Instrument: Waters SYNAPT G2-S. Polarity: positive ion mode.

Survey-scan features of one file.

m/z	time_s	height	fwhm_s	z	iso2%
311.299	818	4.3e2	11	-	-
139.088	818	2.7e2	11	-	-
705.519	819	6.1e2	8	-	-
752.599	819	5.0e2	15	-	-
135.081	819	3.8e2	7	-	-
205.111	819	3.3e2	7	-	-
619.399	819	3.2e2	12	-	-
373.193	819	2.6e2	8	-	-
497.290	819	2.3e2	5	-	-
383.337	819	2.3e2	4	-	-
932.780	819	5.5e2	20	-	-
215.106	819	5.1e2	5	-	-
114.104	819	4.8e2	16	-	-
285.100	819	4.3e2	6	-	-
125.109	819	4.2e2	5	-	-
233.155	819	3.7e2	19	-	-
281.101	819	3.6e2	3	-	-
282.150	819	3.4e2	3	-	-
720.540	819	3.1e2	12	-	-
594.513	819	3.1e2	4	-	-
591.228	819	2.9e2	21	-	-
677.460	819	2.8e2	3	-	-
482.413	820	4.7e2	4	-	-
789.622	820	3.4e2	5	-	-
220.122	820	2.5e2	3	-	-
747.558	820	2.5e2	4	-	-
162.104	820	5.0e2	5	-	-
283.083	820	4.6e2	11	-	-
537.174	820	3.9e2	14	-	-
182.965	820	3.8e2	12	-	-
169.146	820	3.5e2	26	-	-
523.483	820	3.4e2	26	-	-
136.076	820	3.0e2	5	-	-
285.247	820	2.8e2	6	-	-
421.360	821	6.0e2	8	-	-
664.524	821	4.4e2	10	-	-
152.105	821	4.2e2	11	-	-
665.553	821	3.6e2	4	-	-
89.060	821	2.4e2	3	-	-
823.332	821	5.8e2	21	-	-
705.513	821	5.2e2	6	1	-
920.726	821	4.5e2	25	-	-
350.262	821	3.2e2	8	-	-
430.395	821	2.7e2	4	-	-
313.219	821	2.6e2	4	-	-
734.554	821	2.4e2	6	-	-
213.115	821	2.4e2	4	-	-
251.052	822	5.0e2	4	-	-
458.284	822	4.7e2	27	-	-
903.706	822	4.2e2	6	-	-
592.139	822	4.0e2	17	-	-
570.436	822	4.0e2	5	-	-
489.422	822	3.6e2	5	-	-
864.705	822	3.3e2	7	-	-
133.088	822	3.2e2	9	-	-
597.095	822	2.9e2	16	-	-
123.079	822	2.6e2	8	-	-
125.092	822	2.5e2	16	-	-
485.312	822	2.4e2	4	-	-
745.551	822	2.4e2	10	-	-
691.511	822	5.9e2	12	-	-
840.310	822	5.8e2	12	-	-
550.477	822	3.6e2	8	-	-
475.306	822	3.5e2	17	-	-
551.517	822	3.0e2	6	-	-
506.452	822	4.0e2	4	-	-
691.501	822	3.8e2	9	-	-
137.109	822	3.6e2	16	-	-
411.317	822	2.8e2	9	-	-
665.528	822	2.8e2	6	-	-
229.123	825	5.9e2	8	-	-
666.651	825	4.7e2	19	-	-
218.142	825	4.7e2	13	-	-
123.068	825	4.1e2	32	-	-
446.401	825	3.5e2	8	-	-
220.159	825	3.3e2	7	-	-
96.961	825	2.4e2	7	-	-
125.084	826	5.3e2	7	-	-
824.333	826	3.9e2	7	-	-
459.284	826	3.8e2	10	-	-
949.752	826	3.6e2	7	-	-
489.429	826	3.2e2	6	-	-
476.316	826	3.0e2	11	-	-
700.577	826	2.9e2	6	-	-
191.094	826	2.6e2	6	-	-
677.487	826	2.5e2	6	-	-
173.084	827	6.1e2	27	-	-
236.171	827	5.9e2	5	-	-
439.325	827	5.5e2	5	-	-
281.104	827	4.2e2	25	-	-
133.078	827	3.9e2	7	-	-
194.106	827	3.3e2	9	-	-
312.330	827	3.1e2	10	-	-
244.134	827	2.8e2	10	-	-
507.371	827	2.6e2	4	-	-
308.212	827	2.5e2	9	-	-
160.089	827	3.9e2	7	-	-
885.740	827	3.7e2	11	-	-
745.609	827	3.2e2	10	-	-
395.300	827	2.9e2	2	-	-
932.770	828	4.4e2	4	-	-
241.123	828	4.0e2	16	-	-
113.072	828	3.5e2	16	-	-
467.283	828	3.1e2	4	-	-
208.122	828	2.9e2	9	-	-
424.360	828	2.9e2	4	-	-
565.362	828	2.9e2	6	-	-
483.376	828	2.8e2	6	-	-
752.578	828	2.6e2	3	-	-
327.206	828	2.3e2	12	-	-
788.632	828	6.0e2	4	-	-
284.298	828	5.9e2	12	-	-
548.937	828	3.7e2	17	-	-
678.455	828	2.6e2	11	-	-
280.135	828	2.6e2	6	-	-
284.242	829	6.0e2	24	-	-
538.174	829	4.6e2	12	-	-
733.547	829	3.9e2	4	-	-
661.480	829	3.5e2	6	-	-
179.111	829	3.1e2	10	-	-
823.667	829	2.6e2	7	-	-
747.566	829	3.5e2	9	-	-
176.106	829	3.3e2	9	-	-
165.079	830	4.5e2	30	-	-
880.780	830	3.6e2	9	-	-
200.147	830	3.5e2	27	-	-
147.081	830	3.1e2	2	-	-
119.061	830	2.7e2	8	-	-
413.297	830	2.6e2	3	-	-
133.088	830	2.6e2	6	-	-
677.448	830	5.5e2	6	-	-
548.436	830	5.4e2	19	-	-
865.717	830	4.6e2	11	-	-
193.110	830	4.3e2	3	-	-
98.072	830	4.3e2	82	-	-
903.722	830	4.0e2	4	-	-
233.154	830	3.5e2	31	-	-
295.093	830	3.4e2	30	-	-
787.609	830	3.4e2	7	-	-
152.103	830	3.3e2	18	-	-
419.320	830	3.1e2	13	-	-
247.170	830	3.1e2	9	-	-
350.259	830	3.0e2	5	-	-
731.535	830	2.7e2	11	-	-
152.083	831	3.1e2	26	-	-
245.155	831	2.9e2	16	-	-
842.662	831	2.8e2	2	-	-
442.309	831	5.9e2	17	-	-
271.100	831	5.8e2	5	-	-
357.247	831	4.7e2	3	-	-
656.549	831	3.5e2	10	-	-
158.099	831	3.1e2	11	-	-
150.088	831	2.8e2	14	-	-
931.792	831	2.8e2	4	-	-
68.050	831	2.5e2	12	-	-
485.312	831	2.5e2	5	-	-
365.142	831	2.3e2	5	-	-
121.065	831	2.3e2	7	-	-
281.055	832	4.0e2	8	-	-
692.504	832	3.9e2	4	-	-
886.735	832	3.8e2	14	-	-
369.358	832	3.1e2	12	-	-
658.484	832	2.9e2	19	-	-
703.518	832	2.9e2	6	-	-
275.170	832	2.9e2	6	-	-
526.403	832	4.4e2	13	-	-
551.512	832	4.4e2	17	-	-
239.109	832	4.2e2	1	-	-
399.258	832	3.9e2	6	-	-
549.438	832	3.4e2	3	-	-
775.599	832	2.8e2	4	-	-
251.052	832	2.8e2	4	-	-
256.133	832	2.7e2	6	-	-
747.572	832	4.0e2	10	-	-
722.568	832	3.4e2	13	-	-
195.126	833	4.0e2	22	-	-
250.181	833	4.0e2	5	-	-
635.503	833	3.8e2	2	-	-
135.080	833	3.7e2	22	-	-
235.173	833	3.7e2	13	-	-
841.649	833	3.6e2	10	-	-
790.612	833	3.6e2	16	-	-
270.150	833	3.5e2	13	-	-
707.492	833	2.9e2	5	-	-
621.390	833	2.7e2	6	-	-
368.396	833	2.4e2	3	-	-
191.096	833	2.6e2	13	-	-
154.135	833	2.4e2	4	-	-
596.515	833	2.4e2	7	-	-
166.099	834	4.1e2	25	-	-
717.531	834	2.8e2	4	1	-
193.147	834	2.7e2	2	-	-
93.045	834	2.4e2	5	-	-
703.504	834	3.4e2	4	-	-
733.571	834	2.3e2	13	-	-
538.172	834	4.8e2	6	-	-
656.544	834	4.3e2	3	-	-
391.290	834	4.2e2	7	-	-
146.982	834	4.1e2	15	-	-
174.082	834	3.9e2	11	-	-
417.341	834	3.8e2	5	-	-
704.562	834	3.3e2	3	-	-
824.331	834	2.9e2	8	-	-
176.109	834	2.8e2	8	-	-
903.708	834	2.8e2	4	-	-
537.495	835	3.1e2	19	-	-
363.177	835	3.0e2	5	-	-
700.582	835	2.9e2	4	-	-
211.148	835	2.7e2	8	-	-
217.108	835	4.2e2	22	-	-
230.145	835	4.1e2	11	-	-
243.139	835	4.0e2	23	-	-
535.259	835	3.2e2	13	-	-
201.115	835	3.0e2	8	-	-
539.922	835	2.9e2	25	-	-
183.115	835	2.8e2	10	-	-
399.333	835	2.8e2	10	-	-
734.557	835	2.7e2	3	-	-
197.134	835	2.4e2	6	-	-
259.194	836	5.3e2	7	-	-
752.090	838	6.0e2	8	-	-
200.096	838	5.8e2	13	-	-
215.107	838	5.0e2	8	-	-
181.146	838	5.0e2	6	-	-
121.077	838	4.7e2	5	-	-
159.068	838	4.7e2	8	-	-
108.056	838	4.6e2	17	-	-
160.089	838	4.4e2	8	-	-
125.072	838	4.1e2	23	-	-
229.144	838	4.1e2	14	-	-
419.323	838	4.0e2	12	-	-
135.093	838	3.6e2	10	-	-
208.158	838	3.5e2	22	-	-
707.493	838	3.5e2	6	-	-
133.078	838	3.3e2	7	-	-
205.123	838	3.2e2	6	-	-
128.120	838	3.0e2	16	-	-
746.544	838	2.9e2	10	-	-
125.092	838	2.9e2	10	-	-
182.964	838	2.6e2	11	-	-
150.092	838	2.6e2	5	-	-
522.605	838	2.5e2	9	-	-
129.056	839	4.7e2	8	-	-
70.065	839	4.2e2	10	-	-
411.277	839	3.9e2	7	-	-
313.278	839	3.8e2	20	-	-
136.075	839	3.8e2	7	-	-
179.095	839	3.3e2	23	-	-
871.199	839	3.0e2	6	-	-
164.084	839	2.9e2	25	-	-
196.158	839	2.4e2	11	-	-
570.431	840	4.5e2	18	-	-
203.108	840	3.7e2	7	-	-
208.122	840	2.6e2	7	-	-
215.129	840	2.6e2	11	-	-
176.120	840	2.4e2	8	-	-
551.513	841	5.3e2	7	-	-
752.590	841	5.2e2	6	-	-
350.262	841	4.2e2	10	-	-
83.061	841	3.2e2	25	-	-
948.743	841	3.2e2	5	-	-
949.753	841	3.1e2	4	-	-
85.076	841	2.9e2	8	-	-
189.116	841	5.9e2	18	-	-
747.563	841	5.0e2	8	-	-
864.713	841	4.8e2	12	-	-
789.620	841	4.5e2	18	-	-
677.478	841	4.2e2	5	-	-
457.300	841	3.9e2	26	-	-
681.591	841	3.7e2	7	-	-
206.106	841	3.6e2	30	-	-
397.300	841	3.4e2	10	-	-
905.744	841	3.3e2	28	-	-
397.278	841	3.0e2	8	-	-
703.517	841	3.0e2	9	-	-
126.067	841	2.4e2	12	-	-
326.220	842	4.0e2	15	-	-
702.515	842	3.5e2	25	-	-
592.138	842	3.2e2	13	-	-
677.449	842	2.9e2	12	-	-
469.338	842	2.9e2	7	-	-
745.554	842	2.7e2	10	-	-
174.079	843	3.5e2	24	-	-
154.119	843	3.4e2	4	-	-
705.484	843	2.7e2	9	-	-
283.082	843	2.7e2	6	-	-
717.518	843	2.4e2	9	-	-
712.533	843	5.2e2	4	-	-
798.639	843	3.6e2	5	-	-
225.115	843	2.8e2	20	-	-
139.088	843	2.4e2	10	-	-
731.598	843	2.3e2	3	-	-
691.500	844	6.1e2	19	1	-
227.107	844	5.0e2	16	-	-
722.559	844	4.7e2	10	-	-
123.075	844	3.3e2	5	-	-
435.206	844	3.3e2	26	-	-
132.057	844	3.3e2	49	-	-
537.175	844	3.3e2	13	-	-
687.197	844	2.5e2	5	-	-
230.251	844	2.4e2	16	-	-
719.548	844	5.1e2	2	-	-
215.109	844	4.6e2	4	-	-
612.519	844	3.2e2	2	-	-
255.139	844	3.1e2	12	-	-
341.271	844	3.1e2	4	-	-
81.045	844	3.0e2	10	-	-
411.318	844	2.9e2	3	-	-
656.555	844	2.8e2	16	-	-
254.119	844	2.8e2	11	-	-
308.212	844	2.7e2	5	-	-
704.563	844	2.7e2	5	-	-
576.117	844	2.4e2	9	-	-
822.665	845	4.5e2	4	-	-
293.114	845	4.5e2	18	-	-
717.578	845	4.5e2	5	-	-
920.732	845	4.1e2	6	-	-
698.604	845	3.1e2	31	-	-
268.134	845	3.0e2	11	-	-
747.573	845	4.5e2	11	-	-
637.426	845	3.8e2	5	-	-
818.375	845	3.3e2	33	-	-
241.072	845	3.1e2	12	-	-
273.172	845	3.0e2	6	-	-
475.305	845	3.0e2	13	-	-
341.203	845	2.7e2	3	-	-
775.594	845	2.4e2	3	-	-
687.495	845	2.3e2	3	-	-
751.579	845	5.6e2	3	-	-
281.106	845	5.2e2	5	-	-
146.073	845	4.4e2	4	-	-
429.096	845	4.0e2	8	-	-
159.069	845	3.3e2	7	-	-
241.123	845	3.1e2	19	-	-
399.257	845	2.5e2	5	-	-
192.090	845	2.5e2	3	-	-
659.411	846	4.3e2	8	-	-
706.521	846	4.3e2	9	-	-
523.480	846	4.3e2	5	-	-
684.215	846	2.7e2	11	-	-
313.218	846	2.7e2	7	-	-
552.515	846	2.4e2	5	-	-
256.135	846	4.8e2	3	-	-
214.111	846	4.3e2	10	-	-
357.075	846	2.6e2	4	-	-
506.196	846	2.5e2	3	-	-
350.260	847	4.3e2	5	-	-
921.715	847	3.4e2	6	-	-
692.515	847	3.3e2	9	-	-
160.089	847	3.1e2	4	-	-
483.376	847	3.0e2	10	-	-
203.108	847	5.0e2	5	-	-
605.383	847	3.1e2	3	-	-
68.050	847	4.2e2	9	-	-
716.556	847	4.1e2	4	-	-
427.287	847	4.1e2	13	-	-
441.327	847	4.0e2	8	-	-
193.147	847	3.1e2	10	-	-
714.594	847	3.1e2	3	-	-
295.206	847	3.1e2	9	-	-
933.784	847	2.9e2	5	-	-
154.119	847	2.7e2	8	-	-
229.145	847	2.7e2	10	-	-
181.147	847	2.6e2	5	-	-
703.511	847	2.6e2	6	-	-
761.588	847	6.1e2	11	-	-
752.084	847	4.8e2	11	-	-
125.083	847	4.8e2	3	-	-
111.080	847	4.8e2	10	-	-
283.265	847	4.5e2	10	-	-
170.098	847	4.4e2	4	-	-
686.193	847	3.9e2	16	-	-
410.281	847	3.8e2	8	-	-
675.530	847	3.6e2	2	-	-
824.334	847	3.0e2	11	-	-
484.262	847	3.0e2	6	-	-
164.119	848	4.2e2	4	-	-
717.574	848	3.9e2	14	-	-
256.267	848	3.5e2	7	-	-
136.076	848	3.5e2	8	-	-
381.184	848	3.3e2	12	-	-
199.183	848	3.3e2	20	-	-
684.590	848	3.2e2	9	-	-
841.307	848	2.7e2	9	-	-
745.605	848	2.6e2	5	-	-
453.217	848	2.4e2	3	-	-
120.057	848	4.0e2	15	-	-
218.157	848	3.6e2	9	-	-
283.083	848	2.5e2	3	-	-
880.779	849	4.7e2	15	-	-
846.679	849	3.9e2	6	-	-
368.394	849	3.6e2	9	-	-
689.543	849	3.4e2	43	-	-
219.138	849	3.2e2	2	-	-
550.648	849	3.1e2	4	-	-
664.523	849	2.8e2	7	-	-
577.212	849	2.6e2	6	-	-
841.661	849	2.4e2	7	-	-
357.247	849	4.3e2	9	-	-
326.221	849	4.1e2	9	-	-
